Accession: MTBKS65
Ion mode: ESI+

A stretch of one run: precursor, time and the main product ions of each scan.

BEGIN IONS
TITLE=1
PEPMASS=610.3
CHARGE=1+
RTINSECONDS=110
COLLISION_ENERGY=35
578.3 9
577.3 21
449.2 34
448.2 100
437.3 4
436.3 13
398.2 32
397.2 80
369.3 3
368.2 13
366.3 5
365.3 15
236.3 8
195.1 15
174.2 3
END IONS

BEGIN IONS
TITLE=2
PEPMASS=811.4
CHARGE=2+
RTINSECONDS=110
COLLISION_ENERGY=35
1222.6 7
1166.5 5
1165.6 16
1164.5 12
1066.5 5
1065.5 5
794.3 5
793.4 7
788.9 6
788.3 20
738.0 8
737.0 100
736.4 34
723.5 5
722.8 15
681.0 13
680.2 42
666.1 14
END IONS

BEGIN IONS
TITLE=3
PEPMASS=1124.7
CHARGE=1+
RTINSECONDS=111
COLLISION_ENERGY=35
1106.6 27
1105.6 18
1096.6 4
1066.6 100
1065.7 84
1038.6 5
995.6 7
994.6 7
END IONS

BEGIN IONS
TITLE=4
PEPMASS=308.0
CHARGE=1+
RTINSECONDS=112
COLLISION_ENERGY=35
280.0 100
265.9 50
245.1 12
244.1 85
209.1 10
208.1 7
202.0 28
175.1 9
END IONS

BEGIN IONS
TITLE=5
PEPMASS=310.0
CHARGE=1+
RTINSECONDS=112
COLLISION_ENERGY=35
282.0 100
268.0 48
247.1 8
246.1 53
245.2 7
244.1 28
210.2 3
209.2 6
208.1 4
204.0 20
202.1 9
177.1 6
175.0 3
END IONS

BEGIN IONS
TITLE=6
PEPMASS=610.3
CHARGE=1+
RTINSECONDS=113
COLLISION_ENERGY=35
592.2 4
578.4 8
577.3 22
449.2 26
448.3 100
436.1 15
434.2 3
398.2 26
397.2 95
368.2 10
366.3 4
365.3 11
236.2 6
195.1 14
END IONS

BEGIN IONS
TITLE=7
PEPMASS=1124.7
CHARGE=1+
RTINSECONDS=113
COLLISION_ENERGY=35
1106.6 25
1105.7 23
1096.6 4
1095.7 4
1066.6 97
1065.7 100
1038.7 3
1037.8 4
995.6 6
994.6 8
END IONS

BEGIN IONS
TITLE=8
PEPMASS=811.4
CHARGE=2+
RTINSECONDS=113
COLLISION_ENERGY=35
1222.6 8
1221.6 5
1166.6 5
1165.6 16
1164.6 14
1066.5 6
1065.5 7
802.2 5
794.2 6
793.2 7
788.6 19
787.9 5
737.5 28
736.7 100
722.7 12
681.0 8
680.2 50
666.1 14
END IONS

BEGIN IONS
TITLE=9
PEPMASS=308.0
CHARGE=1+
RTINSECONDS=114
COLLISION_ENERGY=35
280.1 100
266.0 53
245.1 15
244.0 95
209.2 9
208.2 4
202.1 30
180.1 5
175.1 9
END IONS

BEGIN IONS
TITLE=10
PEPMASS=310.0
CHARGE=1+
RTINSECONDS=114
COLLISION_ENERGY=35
282.0 100
267.9 55
247.1 7
246.1 60
245.1 7
244.1 28
240.0 3
211.2 4
209.2 5
208.2 5
204.0 19
201.9 11
177.0 5
END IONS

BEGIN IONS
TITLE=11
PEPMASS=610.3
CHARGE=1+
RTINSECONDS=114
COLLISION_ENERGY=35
592.2 3
578.4 7
577.3 20
449.2 24
448.2 100
437.1 3
436.1 15
398.3 22
397.3 97
368.2 11
366.3 5
365.3 11
236.2 8
195.1 14
END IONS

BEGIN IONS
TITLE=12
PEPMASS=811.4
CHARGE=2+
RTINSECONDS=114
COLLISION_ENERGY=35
1222.6 6
1221.6 7
1165.5 12
1164.5 13
1066.4 6
1065.4 6
994.5 4
801.7 6
793.2 7
788.5 13
787.9 8
737.6 21
736.6 100
727.6 5
722.7 14
681.1 9
680.2 53
666.2 13
END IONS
